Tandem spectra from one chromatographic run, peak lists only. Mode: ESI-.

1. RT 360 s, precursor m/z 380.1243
74.0238;333
118.0418;333
123.0196;333
123.0555;1000

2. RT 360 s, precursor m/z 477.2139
59.0122;333
74.0274;667
100.0405;333
101.0253;333
135.0284;667
256.1158;333
256.1360;1000
343.9330;333
380.1461;667
447.2355;333
477.2083;333

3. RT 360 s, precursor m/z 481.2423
74.0214;177
118.0540;1000
176.0073;177
259.0882;529
273.9793;177

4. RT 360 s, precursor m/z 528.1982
118.0494;667
145.0603;1000
164.0358;333
179.0496;333
179.0609;333
200.0487;333
304.0413;333
341.0335;333
343.0475;333
504.2520;333

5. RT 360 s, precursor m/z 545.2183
145.0637;400
155.0420;400
161.0496;200
162.0747;1000
221.0551;200
262.0276;200
263.0727;200
303.0621;200
359.0427;200
385.0465;400
401.0357;200
473.2477;200
501.2873;200
515.2795;200

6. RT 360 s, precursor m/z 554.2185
89.0268;250
119.0300;500
162.0819;500
171.0762;1000
171.0909;250
179.0533;250
410.0082;250
515.2955;250

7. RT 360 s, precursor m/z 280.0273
59.0155;500
61.9859;500
72.0115;500
75.0123;1000
85.0213;500
89.0215;500
114.0129;500
116.0352;500
118.0509;500
177.0434;500
195.0463;1000

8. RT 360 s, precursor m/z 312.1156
74.0262;600
100.0067;200
100.0166;200
113.0711;200
118.0509;1000
123.0524;200
144.0518;600
171.0781;600

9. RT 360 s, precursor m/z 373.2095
59.0122;500
74.0250;500
110.0259;500
114.0519;500
118.0555;500
145.0959;1000
171.0744;500
177.0434;500
187.0508;500
193.0537;500
197.0905;500
257.1941;1000
257.2076;500
269.1930;500
343.1803;1000
343.2037;1000

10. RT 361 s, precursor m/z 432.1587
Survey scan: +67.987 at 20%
59.0079;200
59.0155;1000
89.0162;200
100.0362;600
101.0267;400
118.0448;200
119.0362;600
128.0319;200
142.0502;400
143.0383;200
167.0786;1000
171.0431;400
179.0515;200
200.0527;200
211.0593;200
211.0715;200
245.0902;200
344.1493;600

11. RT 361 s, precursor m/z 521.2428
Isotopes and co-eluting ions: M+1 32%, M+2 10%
59.0133;136
100.0362;136
100.0447;136
119.0316;136
160.0685;136
167.0786;136
181.1068;136
200.0487;272
200.0626;136
215.1102;136
256.1338;1000
259.0949;272
300.1557;272
420.1968;136
439.1628;136
477.1776;136
477.2022;408
477.2298;136
521.2485;543

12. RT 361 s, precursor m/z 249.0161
59.0111;28
61.9892;1000
62.9888;28
62.9967;55
87.0086;28
100.0363;28

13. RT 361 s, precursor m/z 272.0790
61.9847;1000
74.0214;1000
113.0352;1000
131.0802;1000
169.9753;1000

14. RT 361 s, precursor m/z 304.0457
61.9881;667
72.9938;333
74.0189;333
118.0555;1000
145.0603;333
164.0359;333

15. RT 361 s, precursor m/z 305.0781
44.9809;22
59.0165;87
61.9892;43
62.9922;343
74.0262;535
96.0435;22
100.0405;202
118.0494;1000
123.0212;22
140.0327;22
141.0088;22
142.0334;22
149.0149;43
155.0508;22
164.0359;324
186.0222;43
243.0399;22
256.0214;22

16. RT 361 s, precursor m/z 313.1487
59.0144;667
62.9911;667
74.0238;667
88.0379;667
91.0159;333
100.0405;667
107.0135;333
109.0333;333
113.0696;333
118.0479;1000
127.0496;333
155.0385;333
164.0359;667
170.0962;333
252.1086;333

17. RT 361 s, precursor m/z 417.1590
59.0122;667
89.0149;333
101.0253;333
113.0188;333
118.0540;333
119.0377;1000
145.0603;1000
149.0458;333
171.0744;333
179.0609;667
185.0480;333
242.0661;333
243.1012;333
270.1414;333
275.0549;333
327.1703;333
339.1264;333
357.1442;333
369.1370;333
387.1642;667
387.2002;333
417.1607;333

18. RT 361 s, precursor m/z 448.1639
61.9892;333
130.0847;333
145.0570;333
179.0515;333
198.0583;333
257.0859;333
260.0095;333
299.0880;333
343.0710;333
344.1154;1000
344.1336;333
374.1183;333
374.1346;667
374.1509;333
404.1398;333
404.1567;333
418.1456;333

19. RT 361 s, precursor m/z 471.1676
64.9680;1000
145.0654;1000
146.0860;1000
246.0348;1000
329.2118;1000
344.1128;1000
364.9751;1000
374.1346;1000
379.1632;1000
441.1970;1000

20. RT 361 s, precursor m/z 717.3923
175.0151;200
471.2354;200
673.3649;1000

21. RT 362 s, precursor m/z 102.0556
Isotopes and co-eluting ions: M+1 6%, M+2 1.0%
61.9892;1000

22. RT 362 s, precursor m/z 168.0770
121.9451;1000
151.0475;1000

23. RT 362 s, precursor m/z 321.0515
58.0319;333
62.9866;333
74.0250;1000
118.0433;667
164.0412;667
180.0626;667
202.0450;667
303.0866;333

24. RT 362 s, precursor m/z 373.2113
59.0176;1000
97.0403;500
115.0836;500
130.0831;500
145.0959;1000
180.0701;1000
190.0026;500
216.0242;500
257.1918;1000
285.1099;500
326.1696;500
343.1907;1000
343.2089;500
373.2057;500

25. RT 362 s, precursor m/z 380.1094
101.0253;500
103.0022;500
107.0164;500
118.0479;1000
123.0539;500
135.0333;500
140.0776;500
145.0993;500
163.0386;500
182.0876;500
193.0322;500
214.0892;1000
260.0662;500
326.1722;500

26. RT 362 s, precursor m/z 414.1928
74.0165;250
78.9610;250
88.0379;250
98.0589;250
114.0609;500
123.0524;250
126.0191;250
145.0925;250
168.1119;250
172.0756;1000
173.0558;250
201.0934;250
202.0770;250
256.1203;250
307.9248;500
307.9347;250
325.1478;250
329.2195;250
384.1372;250
384.1895;750
396.1461;250
396.1768;250

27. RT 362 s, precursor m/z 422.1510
74.0214;104
118.0525;313
128.0335;104
162.0211;104
237.1203;104
281.1096;1000
360.1191;104
384.1703;104
414.1985;104
414.2614;104

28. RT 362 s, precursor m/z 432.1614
59.0111;500
89.0229;500
118.0479;500
118.0540;250
119.0346;750
128.0399;250
138.0395;250
141.0138;250
156.0234;250
164.0448;250
167.0786;500
167.0877;250
168.0827;250
171.0358;250
245.0990;250
281.1002;500
281.1096;1000

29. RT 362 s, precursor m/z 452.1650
167.0441;333
167.0804;333
193.0752;333
228.9311;333
302.1064;333
332.1169;333
363.8887;333
390.1671;333
407.9196;333
434.2210;333
452.1610;1000

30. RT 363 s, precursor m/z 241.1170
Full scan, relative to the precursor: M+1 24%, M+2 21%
59.0165;1000
71.0181;667
72.9925;667
78.9585;667
85.0239;333
89.0215;333
99.0045;333
101.0281;333
127.0528;333
154.0446;333
197.1260;333

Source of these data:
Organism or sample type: Homo sapiens
Mass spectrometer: ABI Sciex 6600 TripleTOF
Sample: strain: PLC/PRF/5 (PLC) hepatocellular carcinoma cell line; material: Cultured cells; genotype: wild type; chromatography: HILIC; ACQUITY UPLC BEH Amide (100 x 2.1mm,1.7um)
Project: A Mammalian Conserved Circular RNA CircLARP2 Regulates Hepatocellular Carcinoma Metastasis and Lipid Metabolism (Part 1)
